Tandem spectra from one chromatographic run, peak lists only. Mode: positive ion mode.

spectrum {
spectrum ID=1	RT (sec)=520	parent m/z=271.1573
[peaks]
271.1581 = 100 | 127.0412 = 14 | 239.1090 = 14 | 253.1068 = 14 | 85.0319 = 12
134.9979 = 12 | 185.1657 = 11 | 190.1340 = 10 | 156.0305 = 9 | 230.9881 = 9
241.1684 = 9 | 135.1190 = 8 | 145.0463 = 8 | 221.1066 = 8 | 206.0523 = 8
210.0527 = 8 | 239.1868 = 8 | 125.0923 = 7
}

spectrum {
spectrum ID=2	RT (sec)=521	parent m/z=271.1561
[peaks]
271.1549 = 100 | 250.1521 = 16 | 237.2319 = 15 | 219.2115 = 14 | 209.0795 = 13
264.1519 = 13 | 238.2306 = 13 | 98.9739 = 13 | 189.0906 = 13 | 230.0995 = 13
91.0378 = 12 | 96.0563 = 12 | 169.1308 = 12 | 211.1762 = 11 | 240.2123 = 11
248.8967 = 11 | 238.1087 = 11 | 171.1235 = 10
}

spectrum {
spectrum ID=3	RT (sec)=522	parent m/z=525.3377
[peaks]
525.3396 = 100 | 145.0862 = 31 | 142.0242 = 9 | 507.3132 = 9 | 131.0698 = 7
155.0110 = 5 | 281.0803 = 5 | 508.3197 = 4 | 522.3372 = 4 | 381.3584 = 3
514.8426 = 3 | 225.0539 = 3 | 207.0620 = 3 | 505.3505 = 3 | 284.2548 = 2
175.1084 = 2 | 502.5414 = 2 | 335.3492 = 2
}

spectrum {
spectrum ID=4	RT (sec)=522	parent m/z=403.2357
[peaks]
403.2393 = 100 | 373.1917 = 14 | 228.1374 = 13 | 188.1051 = 10 | 174.0931 = 8
345.1621 = 6 | 213.1142 = 4 | 388.2160 = 4 | 216.1376 = 4 | 202.1228 = 4
214.1210 = 4 | 189.1098 = 3 | 374.1936 = 3 | 389.2194 = 3 | 347.1795 = 3
229.1381 = 3 | 198.0923 = 3 | 387.2078 = 3
}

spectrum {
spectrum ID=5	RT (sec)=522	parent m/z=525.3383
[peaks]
525.3408 = 100 | 145.0847 = 31 | 131.0688 = 22 | 507.3007 = 14 | 281.0815 = 10
211.0300 = 7 | 357.2769 = 6 | 522.3831 = 6 | 142.0218 = 6 | 508.3123 = 5
489.2403 = 5 | 147.1188 = 5 | 270.2837 = 4 | 193.0057 = 4 | 380.2841 = 4
523.3810 = 4 | 194.2027 = 4 | 214.1379 = 4
}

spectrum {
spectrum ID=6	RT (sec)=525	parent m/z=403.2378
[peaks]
403.2376 = 100 | 373.1917 = 14 | 188.1066 = 12 | 228.1368 = 11 | 388.2145 = 9
174.0910 = 8 | 202.1238 = 5 | 347.1778 = 4 | 387.2066 = 3 | 187.0989 = 3
345.1631 = 3 | 213.1126 = 3 | 216.1360 = 3 | 359.1744 = 3 | 176.1081 = 3
229.1399 = 2 | 189.1096 = 2 | 389.2268 = 2
}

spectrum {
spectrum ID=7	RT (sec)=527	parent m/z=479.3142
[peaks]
479.3129 = 100 | 283.1712 = 7 | 477.3416 = 6 | 327.1919 = 5 | 439.3595 = 5
461.3091 = 3 | 147.1154 = 3 | 477.2285 = 3 | 469.2331 = 3 | 440.3594 = 3
81.0639 = 3 | 443.3600 = 3 | 315.1846 = 2 | 442.8092 = 2 | 396.2657 = 2
476.1883 = 2 | 151.0462 = 2 | 287.1995 = 2
}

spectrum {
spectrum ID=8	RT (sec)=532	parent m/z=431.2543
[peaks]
431.2536 = 100 | 134.9790 = 12 | 341.1787 = 11 | 191.0092 = 7 | 342.1758 = 5
429.3520 = 5 | 429.3228 = 4 | 172.0427 = 4 | 411.3526 = 4 | 159.0802 = 3
189.1656 = 3 | 168.0751 = 3 | 337.2642 = 3 | 397.3067 = 3 | 135.0506 = 3
165.1755 = 3 | 277.2291 = 3 | 428.7963 = 3
}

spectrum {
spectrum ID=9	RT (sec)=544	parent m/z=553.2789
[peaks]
553.2817 = 100 | 131.0701 = 54 | 551.2665 = 46 | 550.2516 = 19 | 267.0633 = 7
465.2285 = 7 | 155.0114 = 7 | 533.3197 = 6 | 535.2723 = 6 | 536.2747 = 4
478.2481 = 4 | 463.2461 = 4 | 437.2396 = 3 | 479.2765 = 3 | 434.2099 = 3
132.0731 = 3 | 283.0608 = 2 | 285.0778 = 2
}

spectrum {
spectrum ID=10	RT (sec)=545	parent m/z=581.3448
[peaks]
339.2885 = 100 | 145.0876 = 85 | 545.3187 = 27 | 423.3610 = 13 | 441.3653 = 11
146.0866 = 11 | 405.3553 = 8 | 161.1296 = 8 | 340.2927 = 7 | 579.5031 = 6
546.3239 = 6 | 189.1650 = 6 | 437.3050 = 6 | 203.1839 = 6 | 533.3425 = 5
145.0535 = 5 | 546.3671 = 5 | 195.8554 = 5
}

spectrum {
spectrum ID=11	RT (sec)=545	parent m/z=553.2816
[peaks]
553.2802 = 100 | 131.0705 = 45 | 551.2628 = 30 | 550.2518 = 13 | 267.0607 = 10
535.2704 = 7 | 465.2265 = 7 | 533.3218 = 5 | 155.0132 = 4 | 462.2420 = 4
437.2376 = 4 | 463.2545 = 3 | 452.2547 = 3 | 447.2152 = 3 | 497.2928 = 3
422.2458 = 3 | 423.2436 = 3 | 525.2874 = 3
}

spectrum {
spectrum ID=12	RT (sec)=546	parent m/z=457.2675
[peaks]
457.2694 = 100 | 411.3633 = 11 | 439.3603 = 7 | 455.3170 = 5 | 203.1778 = 5
191.0111 = 4 | 121.1037 = 4 | 412.3633 = 3 | 134.9872 = 3 | 163.1479 = 3
219.1743 = 3 | 111.0851 = 2 | 273.2213 = 2 | 135.1176 = 2 | 189.1604 = 2
209.0209 = 2 | 288.2483 = 2 | 455.2734 = 2
}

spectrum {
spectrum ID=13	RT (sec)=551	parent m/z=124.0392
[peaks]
124.0399 = 100 | 96.0490 = 4
}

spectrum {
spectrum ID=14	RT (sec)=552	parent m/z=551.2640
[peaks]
551.2651 = 100 | 131.0700 = 18 | 523.2661 = 12 | 548.4704 = 11 | 435.2132 = 9
423.2528 = 7 | 495.2800 = 6 | 524.2725 = 5 | 549.4686 = 5 | 463.2120 = 5
219.1742 = 5 | 270.2798 = 4 | 549.2491 = 4 | 421.2074 = 3 | 450.2339 = 3
407.2176 = 3 | 267.0617 = 2 | 451.2512 = 2
}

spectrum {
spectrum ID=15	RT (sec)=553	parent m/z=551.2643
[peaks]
551.2643 = 100 | 548.4675 = 25 | 131.0706 = 24 | 435.2183 = 11 | 523.2750 = 11
270.2775 = 9 | 549.4713 = 8 | 463.2104 = 8 | 495.2727 = 8 | 219.1739 = 8
267.0622 = 8 | 549.2510 = 7 | 533.3156 = 6 | 155.0113 = 5 | 423.2546 = 5
271.2811 = 5 | 320.2465 = 4 | 524.2802 = 4
}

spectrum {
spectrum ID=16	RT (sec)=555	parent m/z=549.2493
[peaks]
549.2490 = 100 | 131.0708 = 15 | 267.0618 = 6 | 447.2198 = 6 | 219.1752 = 6
270.2815 = 5 | 547.2286 = 4 | 533.3224 = 4 | 462.2382 = 4 | 461.2383 = 3
521.2684 = 3 | 475.2100 = 3 | 433.2118 = 3 | 523.2810 = 3 | 421.1987 = 2
461.1995 = 2 | 464.2094 = 2 | 392.1910 = 2
}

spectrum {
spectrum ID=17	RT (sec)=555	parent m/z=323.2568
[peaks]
323.2582 = 100 | 321.2482 = 14 | 292.2685 = 14 | 261.1400 = 12 | 317.2005 = 11
125.0914 = 11 | 300.1587 = 10 | 183.1198 = 10 | 149.0244 = 9 | 305.2697 = 9
321.2744 = 9 | 179.1104 = 8 | 235.0813 = 8 | 241.1353 = 8 | 267.2291 = 8
304.1638 = 8 | 303.0240 = 7 | 310.0645 = 7
}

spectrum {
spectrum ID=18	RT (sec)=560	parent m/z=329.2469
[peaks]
329.2513 = 100 | 119.0837 = 22 | 161.1303 = 22 | 317.1945 = 19 | 121.1005 = 18
145.0992 = 17 | 133.0995 = 16 | 207.1365 = 16 | 175.1461 = 16 | 131.0863 = 14
311.2381 = 14 | 173.1351 = 12 | 201.1640 = 11 | 260.1732 = 10 | 81.0700 = 9
109.1022 = 9 | 116.0601 = 9 | 327.2306 = 9
}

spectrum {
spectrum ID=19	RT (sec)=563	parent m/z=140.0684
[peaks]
140.0706 = 100 | 116.9709 = 13 | 118.9661 = 7
}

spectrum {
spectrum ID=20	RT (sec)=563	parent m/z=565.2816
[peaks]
565.2819 = 100 | 145.0862 = 80 | 317.2013 = 11 | 281.0809 = 9 | 146.0874 = 7
547.3359 = 7 | 507.2402 = 6 | 155.0106 = 5 | 534.2599 = 5 | 506.2684 = 5
535.2328 = 5 | 535.2693 = 4 | 523.4011 = 3 | 474.2378 = 3 | 447.2333 = 3
533.2587 = 3 | 563.2360 = 3 | 541.4164 = 3
}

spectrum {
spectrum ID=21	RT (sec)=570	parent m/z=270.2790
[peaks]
270.2771 = 100 | 228.2302 = 62 | 229.2338 = 16 | 232.1170 = 7 | 222.0309 = 6
236.0826 = 6 | 210.2206 = 4 | 228.1632 = 4 | 229.1987 = 4 | 214.0257 = 4
83.0838 = 4 | 139.0967 = 3 | 114.1264 = 3 | 130.1187 = 3 | 183.0676 = 3
188.0572 = 2 | 230.8718 = 2
}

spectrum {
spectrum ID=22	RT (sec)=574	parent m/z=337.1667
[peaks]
337.1671 = 100 | 189.0074 = 40 | 225.0432 = 15 | 335.1612 = 15 | 253.0737 = 14
157.0165 = 12 | 155.0165 = 12 | 174.9897 = 12 | 140.9829 = 12 | 145.0176 = 10
201.0063 = 9 | 231.0537 = 9 | 295.1282 = 8 | 179.0382 = 8 | 203.0239 = 8
171.0019 = 8 | 152.0121 = 7 | 205.0158 = 7
}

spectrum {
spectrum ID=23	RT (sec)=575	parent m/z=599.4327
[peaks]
337.2053 = 100 | 319.1933 = 14 | 338.2074 = 13 | 599.4398 = 12 | 355.2151 = 11
140.0671 = 6 | 320.2016 = 4 | 356.2164 = 4 | 339.2155 = 3 | 325.2079 = 2
337.1033 = 2 | 359.2192 = 2 | 597.3199 = 1 | 597.3672 = 1 | 337.1286 = 1
340.6587 = 1 | 597.4404 = 1 | 370.1140 = 1
}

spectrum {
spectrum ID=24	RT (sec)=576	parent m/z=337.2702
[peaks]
337.2712 = 100 | 189.0079 = 7 | 174.9886 = 5 | 199.0272 = 5 | 253.0794 = 5
183.0299 = 4 | 318.3169 = 2 | 226.1792 = 2 | 247.0919 = 2 | 266.0688 = 2
287.2531 = 2 | 203.0325 = 2 | 186.9866 = 2 | 237.1200 = 2 | 243.0496 = 2
278.0771 = 2 | 142.0028 = 2 | 185.0184 = 2
}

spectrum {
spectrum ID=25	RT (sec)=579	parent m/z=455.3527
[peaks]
409.3456 = 100 | 455.3473 = 80 | 437.3448 = 71 | 205.1589 = 56 | 175.1475 = 45
203.1797 = 42 | 438.3424 = 41 | 189.1640 = 40 | 121.1006 = 40 | 201.1606 = 38
163.1491 = 37 | 207.1773 = 35 | 247.1678 = 34 | 215.1805 = 33 | 261.1855 = 31
135.1189 = 25 | 329.2471 = 25 | 391.3298 = 24
}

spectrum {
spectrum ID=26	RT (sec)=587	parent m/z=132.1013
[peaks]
132.1040 = 100 | 86.0975 = 87 | 118.0248 = 11
}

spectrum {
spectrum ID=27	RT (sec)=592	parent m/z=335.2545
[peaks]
335.2525 = 100 | 333.2011 = 7 | 106.0755 = 6 | 119.0841 = 5 | 229.2306 = 4
317.3188 = 4 | 198.9917 = 4 | 149.0130 = 4 | 330.1931 = 4 | 169.0197 = 3
283.1230 = 3 | 203.0206 = 3 | 290.2400 = 3 | 333.2954 = 3 | 187.9925 = 3
190.9573 = 3 | 313.2000 = 3 | 333.2613 = 3
}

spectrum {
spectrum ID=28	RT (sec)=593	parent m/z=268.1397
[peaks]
238.1275 = 100 | 268.1403 = 69 | 221.1492 = 23 | 259.1380 = 14 | 204.1127 = 12
216.1177 = 12 | 231.1358 = 12 | 261.9396 = 11 | 224.1524 = 10 | 233.1384 = 10
162.0467 = 9 | 194.0844 = 9 | 202.7717 = 9 | 187.0735 = 9 | 247.1372 = 8
210.1181 = 8 | 239.1389 = 8 | 188.0829 = 8
}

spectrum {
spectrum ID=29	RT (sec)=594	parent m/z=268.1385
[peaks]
268.1364 = 100 | 238.1300 = 28 | 224.1116 = 26 | 221.1511 = 25 | 209.1048 = 20
245.1327 = 16 | 217.1211 = 14 | 259.1309 = 13 | 207.7813 = 11 | 212.1526 = 11
210.1272 = 10 | 236.1258 = 10 | 243.9203 = 10 | 202.1037 = 9 | 211.1233 = 8
239.1361 = 8 | 215.0880 = 8 | 237.1277 = 8
}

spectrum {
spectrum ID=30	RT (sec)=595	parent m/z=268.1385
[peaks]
268.1382 = 100 | 238.1314 = 53 | 224.1109 = 23 | 209.1025 = 22 | 225.1394 = 16
202.0989 = 16 | 216.0996 = 16 | 231.1401 = 12 | 233.1417 = 12 | 247.1324 = 11
217.1188 = 11 | 166.0520 = 10 | 197.1045 = 10 | 254.1487 = 10 | 208.0953 = 10
127.1483 = 9 | 247.0900 = 9 | 252.1189 = 9
}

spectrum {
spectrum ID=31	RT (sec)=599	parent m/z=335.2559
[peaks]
335.2568 = 100 | 307.7637 = 18 | 299.1181 = 12 | 95.0863 = 11 | 293.1391 = 11
294.2289 = 10 | 110.0600 = 10 | 142.0609 = 9 | 170.0783 = 9 | 211.0978 = 9
313.2186 = 9 | 331.2059 = 9 | 112.1206 = 8 | 333.2791 = 8 | 213.7895 = 8
289.1779 = 8 | 231.0829 = 7 | 196.0910 = 7
}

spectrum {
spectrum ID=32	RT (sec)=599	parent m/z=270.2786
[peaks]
270.2823 = 100 | 241.1612 = 12 | 240.1153 = 10 | 199.1298 = 10 | 189.0870 = 9
251.1687 = 9 | 238.1620 = 8 | 99.1190 = 8 | 160.0083 = 8 | 181.0811 = 7
243.0519 = 7 | 227.1332 = 7 | 125.1301 = 6 | 217.0667 = 5
}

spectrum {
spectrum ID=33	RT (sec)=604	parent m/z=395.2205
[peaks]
367.1950 = 100 | 372.2090 = 94 | 349.1895 = 44 | 191.0000 = 43 | 354.1908 = 42
369.1982 = 41 | 331.1739 = 33 | 174.9931 = 33 | 390.2228 = 27 | 177.0106 = 25
374.1956 = 23 | 393.2280 = 22 | 176.9846 = 21 | 188.9953 = 21 | 164.9763 = 19
341.2351 = 18 | 313.2029 = 17 | 363.2020 = 17
}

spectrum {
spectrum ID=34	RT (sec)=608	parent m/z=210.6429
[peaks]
199.1341 = 100 | 171.1234 = 36 | 199.1080 = 22 | 200.1477 = 19 | 190.1275 = 18
121.0789 = 16 | 189.1296 = 14 | 165.1249 = 14 | 180.1084 = 14 | 205.1423 = 14
208.1350 = 12 | 180.1268 = 12 | 196.1507 = 11 | 156.1205 = 10 | 114.0900 = 9
112.9233 = 9 | 209.0920 = 9 | 115.1133 = 7
}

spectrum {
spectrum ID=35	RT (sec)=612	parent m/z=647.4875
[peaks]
647.4822 = 100 | 337.2331 = 62 | 363.2836 = 33 | 339.2209 = 28 | 333.2450 = 24
552.5272 = 24 | 266.2891 = 11 | 338.2355 = 11 | 645.4551 = 9 | 285.2359 = 8
334.2460 = 8 | 360.2773 = 8 | 357.2423 = 8 | 645.4862 = 8 | 363.0988 = 6
645.3551 = 6 | 535.4891 = 6 | 604.4734 = 6
}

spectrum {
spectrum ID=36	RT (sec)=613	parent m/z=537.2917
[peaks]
537.2859 = 100 | 535.2709 = 95 | 142.0263 = 55 | 435.2162 = 11 | 449.2362 = 11
447.2134 = 9 | 419.2206 = 9 | 509.2836 = 8 | 450.2309 = 8 | 437.2735 = 7
135.1161 = 5 | 406.2451 = 5 | 464.2512 = 5 | 432.2309 = 5 | 421.2384 = 5
150.9298 = 4 | 166.0888 = 4 | 339.3067 = 4
}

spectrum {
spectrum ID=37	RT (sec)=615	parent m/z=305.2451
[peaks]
305.2418 = 100 | 122.0730 = 12 | 241.0858 = 12 | 236.9040 = 10 | 242.0642 = 10
264.0906 = 10 | 297.8997 = 10 | 303.6916 = 9 | 243.9177 = 9 | 111.0815 = 8
180.0993 = 8 | 95.0481 = 8 | 302.7758 = 7
}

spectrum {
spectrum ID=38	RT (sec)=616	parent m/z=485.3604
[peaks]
483.3462 = 100 | 485.3571 = 99 | 313.2732 = 18 | 482.3658 = 14 | 483.2923 = 10
483.2576 = 9 | 184.0744 = 7 | 315.2721 = 6 | 330.1205 = 6 | 164.1497 = 5
182.9895 = 5 | 339.2262 = 5 | 397.2539 = 5 | 325.2611 = 5 | 114.9897 = 5
324.1437 = 5 | 426.2682 = 4 | 400.1335 = 4
}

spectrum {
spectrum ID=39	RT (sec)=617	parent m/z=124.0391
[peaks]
124.0384 = 100 | 80.0506 = 3
}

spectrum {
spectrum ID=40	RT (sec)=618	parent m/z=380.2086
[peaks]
357.1954 = 100 | 339.1880 = 54 | 359.1809 = 29 | 199.0022 = 21 | 377.0787 = 17
189.0063 = 16 | 213.0363 = 16 | 362.3256 = 15 | 378.2950 = 15 | 218.9584 = 13
153.9976 = 13 | 203.0234 = 13 | 131.0001 = 12 | 266.1074 = 12 | 339.1469 = 12
135.0629 = 11 | 193.0518 = 11 | 337.2115 = 11
}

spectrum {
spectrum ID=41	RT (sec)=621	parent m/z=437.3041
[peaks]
169.0257 = 100 | 112.9997 = 16 | 187.0456 = 15 | 437.3038 = 12 | 435.2823 = 10
170.0313 = 9 | 378.1919 = 9 | 97.1037 = 8 | 193.1935 = 7 | 339.2187 = 7
249.2669 = 6 | 109.1124 = 6 | 325.3120 = 6 | 91.0581 = 5 | 167.1784 = 5
203.1332 = 5 | 117.9654 = 5 | 154.0562 = 5
}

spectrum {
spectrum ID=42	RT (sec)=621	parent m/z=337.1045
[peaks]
337.1059 = 100 | 335.2202 = 24 | 255.1990 = 13 | 298.2134 = 13 | 322.2260 = 12
97.0943 = 11 | 184.9641 = 10 | 199.0155 = 10 | 239.0560 = 10 | 249.1912 = 10
335.3401 = 10 | 109.1032 = 9 | 130.1237 = 9 | 314.8954 = 9 | 294.9079 = 9
213.0396 = 8 | 283.1139 = 8 | 335.2631 = 8
}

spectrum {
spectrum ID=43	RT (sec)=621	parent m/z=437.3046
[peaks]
169.0265 = 100 | 112.9990 = 29 | 437.2999 = 15 | 435.2909 = 11 | 109.1034 = 9
87.0441 = 9 | 174.0591 = 8 | 393.3251 = 8 | 249.2614 = 7 | 325.2973 = 7
187.0345 = 6 | 179.0014 = 6 | 283.2257 = 6 | 435.4185 = 6 | 208.0415 = 6
238.1013 = 6 | 329.9969 = 6 | 187.0963 = 5
}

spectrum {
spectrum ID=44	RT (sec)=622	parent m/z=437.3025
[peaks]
169.0257 = 100 | 112.9986 = 26 | 187.0377 = 9 | 325.3126 = 9 | 339.2214 = 8
170.0272 = 6 | 249.2483 = 6 | 99.1214 = 6 | 149.1328 = 5 | 311.8268 = 5
105.0731 = 4 | 435.2981 = 4 | 97.1003 = 4 | 147.1170 = 4 | 155.0801 = 4
111.1194 = 4 | 231.1941 = 4 | 97.0661 = 4
}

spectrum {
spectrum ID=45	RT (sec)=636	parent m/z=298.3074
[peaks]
256.2635 = 100 | 257.2654 = 16 | 298.3089 = 15 | 258.2726 = 5 | 259.2754 = 4
218.8528 = 4 | 175.0750 = 2 | 196.1705 = 2 | 296.3031 = 2 | 83.0892 = 2
250.9646 = 2 | 258.2390 = 2 | 280.2947 = 2 | 191.1764 = 2 | 203.8739 = 2
84.0896 = 2 | 254.1242 = 2 | 192.8771 = 2
}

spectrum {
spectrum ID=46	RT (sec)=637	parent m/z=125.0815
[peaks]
111.9921 = 100 | 116.9649 = 62 | 123.0560 = 46 | 102.9461 = 41
}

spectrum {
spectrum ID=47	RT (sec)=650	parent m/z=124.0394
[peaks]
124.0399 = 100 | 115.9647 = 5
}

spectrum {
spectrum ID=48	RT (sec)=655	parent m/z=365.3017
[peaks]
365.2990 = 100 | 363.3100 = 22 | 203.0167 = 15 | 333.6754 = 14 | 181.8769 = 13
184.0697 = 13 | 345.1673 = 11 | 170.0870 = 11 | 299.8854 = 11 | 141.0249 = 10
363.0781 = 10 | 167.0224 = 9 | 317.2255 = 9 | 327.3559 = 9 | 322.3148 = 8
332.1581 = 8 | 363.1820 = 8 | 308.9324 = 7
}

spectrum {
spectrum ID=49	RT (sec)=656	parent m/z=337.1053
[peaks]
337.1044 = 100 | 335.3066 = 19 | 97.1040 = 14 | 312.1827 = 13 | 89.0605 = 13
239.0195 = 12 | 253.1971 = 12 | 335.1889 = 10 | 225.0160 = 9 | 311.8701 = 9
325.0777 = 9 | 272.7497 = 9 | 335.0864 = 9 | 154.1257 = 8 | 287.1292 = 8
280.2433 = 8 | 178.0983 = 7 | 203.8870 = 7
}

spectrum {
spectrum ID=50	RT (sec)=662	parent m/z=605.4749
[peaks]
605.4751 = 100 | 307.2237 = 6 | 603.4026 = 5 | 321.2346 = 5 | 603.3544 = 3
308.2282 = 2 | 602.5227 = 1 | 471.3454 = 1 | 313.8206 = 1 | 308.7205 = 1
539.2724 = 1 | 544.3439 = 1 | 125.0685 = 1 | 280.8311 = 1 | 447.2208 = 1
486.9172 = 1 | 255.1765 = 1 | 322.2081 = 1
}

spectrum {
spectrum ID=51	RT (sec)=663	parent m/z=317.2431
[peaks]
317.2423 = 100 | 149.0518 = 12 | 221.1149 = 10 | 257.1916 = 10 | 298.2924 = 10
315.1256 = 9 | 176.0702 = 8 | 205.0668 = 7 | 315.2004 = 7
}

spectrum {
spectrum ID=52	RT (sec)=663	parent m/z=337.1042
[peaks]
298.3109 = 100 | 299.3113 = 15 | 335.2210 = 10 | 256.2651 = 8 | 320.1860 = 7
127.0435 = 6 | 205.0848 = 6 | 311.8945 = 5 | 153.0529 = 5 | 188.8814 = 5
335.1871 = 5 | 80.9473 = 4 | 111.1199 = 4 | 298.2224 = 4 | 317.2970 = 4
}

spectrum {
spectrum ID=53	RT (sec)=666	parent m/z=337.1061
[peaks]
298.3085 = 100 | 335.0924 = 22 | 129.1407 = 13 | 308.8982 = 11 | 296.0163 = 11
135.1193 = 10 | 219.8974 = 10 | 299.3159 = 10 | 313.9214 = 9 | 199.1777 = 9
167.8516 = 7 | 296.3018 = 7 | 295.1885 = 5
}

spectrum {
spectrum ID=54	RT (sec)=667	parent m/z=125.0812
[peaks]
125.0830 = 100 | 115.9637 = 42 | 116.9723 = 14 | 121.9947 = 11
}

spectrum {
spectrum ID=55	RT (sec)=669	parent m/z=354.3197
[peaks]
352.3578 = 100 | 331.3014 = 39 | 88.1147 = 27 | 131.0896 = 27 | 113.0916 = 19
174.0474 = 12 | 332.3189 = 12 | 333.2918 = 12 | 352.0875 = 12 | 80.9473 = 10
352.1614 = 9 | 97.0644 = 9 | 303.2302 = 9 | 97.0973 = 9 | 198.9817 = 9
331.7716 = 9 | 342.8691 = 9 | 77.0050 = 8
}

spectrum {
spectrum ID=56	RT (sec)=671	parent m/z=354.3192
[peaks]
352.3570 = 100 | 354.3225 = 47 | 331.3040 = 21 | 332.3071 = 20 | 75.0286 = 19
77.0061 = 16 | 352.3087 = 15 | 313.2939 = 15 | 312.3227 = 14 | 99.0463 = 13
173.0276 = 12 | 259.2391 = 11 | 310.3036 = 11 | 111.1184 = 10 | 328.2139 = 10
165.0797 = 9 | 347.0064 = 9 | 331.2604 = 8
}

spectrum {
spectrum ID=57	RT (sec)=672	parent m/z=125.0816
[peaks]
125.0842 = 100 | 116.9728 = 20 | 78.0324 = 12 | 92.9454 = 9
}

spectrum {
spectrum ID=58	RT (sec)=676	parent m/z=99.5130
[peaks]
97.0117 = 100 | 99.5118 = 75
}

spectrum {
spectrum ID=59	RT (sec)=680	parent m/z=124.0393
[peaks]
124.0388 = 100 | 116.9707 = 3
}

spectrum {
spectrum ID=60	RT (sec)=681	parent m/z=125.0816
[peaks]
125.0806 = 100 | 115.9626 = 67 | 101.9476 = 52 | 118.9687 = 40 | 116.9694 = 31
}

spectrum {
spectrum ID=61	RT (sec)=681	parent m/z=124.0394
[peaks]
124.0393 = 100 | 97.0501 = 7
}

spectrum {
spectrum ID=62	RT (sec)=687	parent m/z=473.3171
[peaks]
361.1919 = 100 | 473.3231 = 79 | 249.0699 = 47 | 417.2581 = 42 | 471.3269 = 42
305.1283 = 29 | 362.2000 = 25 | 306.1423 = 19 | 361.1495 = 13 | 471.2875 = 13
97.0534 = 9 | 117.0489 = 9 | 471.3674 = 9 | 457.3506 = 9 | 299.2686 = 8
455.2657 = 8 | 363.1428 = 8 | 363.1775 = 8
}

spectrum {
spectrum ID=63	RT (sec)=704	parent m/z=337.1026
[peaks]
337.1074 = 100 | 88.0762 = 69 | 281.9028 = 50 | 135.0560 = 42 | 298.3031 = 42
317.2979 = 39 | 168.1101 = 31 | 319.2385 = 31 | 295.2630 = 28 | 229.1423 = 27
317.1060 = 27 | 117.9562 = 25
}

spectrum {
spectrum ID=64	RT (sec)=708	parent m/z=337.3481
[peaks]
337.3481 = 100 | 271.2156 = 9 | 83.0872 = 7 | 127.1473 = 7 | 302.1507 = 6
299.9860 = 6 | 218.8850 = 6 | 319.2066 = 6 | 128.1438 = 6 | 211.0287 = 6
256.1219 = 6 | 299.1161 = 6 | 85.1025 = 5 | 161.1348 = 5 | 199.1865 = 5
82.0761 = 5 | 269.9703 = 5 | 182.0204 = 4
}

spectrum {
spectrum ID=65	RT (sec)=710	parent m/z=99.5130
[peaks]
97.0070 = 100 | 99.5116 = 73 | 98.0073 = 52 | 97.5121 = 42
}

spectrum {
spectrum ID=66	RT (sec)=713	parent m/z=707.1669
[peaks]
707.1693 = 100 | 87.0440 = 23 | 371.1063 = 14 | 373.0996 = 11 | 372.1015 = 10
357.0706 = 10 | 446.1147 = 10 | 299.0643 = 9 | 117.0915 = 9 | 203.1268 = 9
225.0461 = 8 | 224.0652 = 8 | 355.0675 = 8 | 175.1312 = 7 | 297.0796 = 7
448.1209 = 6 | 233.1756 = 6 | 300.0576 = 6
}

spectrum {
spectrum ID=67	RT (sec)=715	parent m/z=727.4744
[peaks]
727.4722 = 100 | 725.4891 = 25 | 725.0000 = 22 | 552.5343 = 20 | 87.0450 = 15
725.1401 = 9 | 538.5213 = 8 | 704.4648 = 6 | 724.8766 = 6 | 681.4640 = 5
705.4586 = 5 | 724.8068 = 5 | 724.5504 = 4 | 535.5337 = 4 | 553.5406 = 4
203.1173 = 4 | 704.9714 = 4 | 724.0142 = 3
}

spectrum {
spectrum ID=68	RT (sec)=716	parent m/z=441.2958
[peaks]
441.2960 = 100 | 432.3272 = 8 | 402.8158 = 8 | 401.2994 = 7 | 178.0266 = 7
260.8218 = 6 | 308.1305 = 6 | 331.0279 = 6 | 233.1941 = 6 | 180.0748 = 6
312.7697 = 6 | 215.1877 = 5 | 283.0832 = 5 | 140.0677 = 5 | 135.9580 = 5
139.1105 = 5 | 315.1532 = 5 | 439.3145 = 5
}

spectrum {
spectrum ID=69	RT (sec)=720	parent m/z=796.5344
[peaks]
796.5342 = 100 | 252.2662 = 72 | 175.1333 = 61 | 117.0904 = 58 | 494.2862 = 38
793.4792 = 31 | 115.0733 = 20 | 233.1698 = 19 | 184.0735 = 16 | 270.2769 = 14
495.3005 = 13 | 286.0688 = 12 | 349.2125 = 11 | 264.2010 = 10 | 794.5000 = 10
108.0850 = 10 | 99.0807 = 10 | 465.3435 = 10
}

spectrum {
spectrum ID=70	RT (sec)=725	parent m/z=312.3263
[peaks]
310.3126 = 100 | 260.9429 = 67 | 270.2883 = 65 | 208.1983 = 57 | 237.1183 = 54
182.1216 = 50 | 271.2776 = 48 | 308.8874 = 43 | 82.9453 = 41 | 183.1388 = 37
231.0590 = 37 | 293.2807 = 33 | 156.9838 = 24
}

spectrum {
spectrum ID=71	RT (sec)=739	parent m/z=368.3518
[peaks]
368.3498 = 100 | 326.3377 = 24 | 284.3004 = 16 | 184.0723 = 14 | 140.1437 = 14
217.1839 = 14 | 243.2155 = 12 | 282.3053 = 11 | 353.3585 = 10 | 354.0844 = 10
290.1039 = 10 | 155.0044 = 9 | 207.0618 = 9 | 210.0184 = 9 | 147.1225 = 8
169.1481 = 8 | 320.1892 = 8 | 80.9496 = 7
}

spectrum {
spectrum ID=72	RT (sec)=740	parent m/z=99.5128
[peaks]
98.0048 = 100 | 83.0907 = 94 | 88.0049 = 71 | 92.9497 = 46
}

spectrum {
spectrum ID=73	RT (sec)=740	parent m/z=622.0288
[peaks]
622.0289 = 100 | 619.3734 = 72 | 620.3761 = 25 | 619.4964 = 25 | 524.5038 = 18
620.4131 = 17 | 284.8153 = 16 | 87.0446 = 16 | 190.9081 = 12 | 168.0718 = 12
216.9184 = 12 | 266.2823 = 12 | 550.7714 = 10 | 620.4838 = 10 | 312.2686 = 9
244.9209 = 9 | 517.2190 = 9 | 238.2525 = 9
}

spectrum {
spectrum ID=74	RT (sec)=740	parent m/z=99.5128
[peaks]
97.0112 = 100 | 88.0023 = 38
}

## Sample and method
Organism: Mus musculus
Instrument: maXis
Material: cecum
Treatment: poly I:C, Streptococcus
Study: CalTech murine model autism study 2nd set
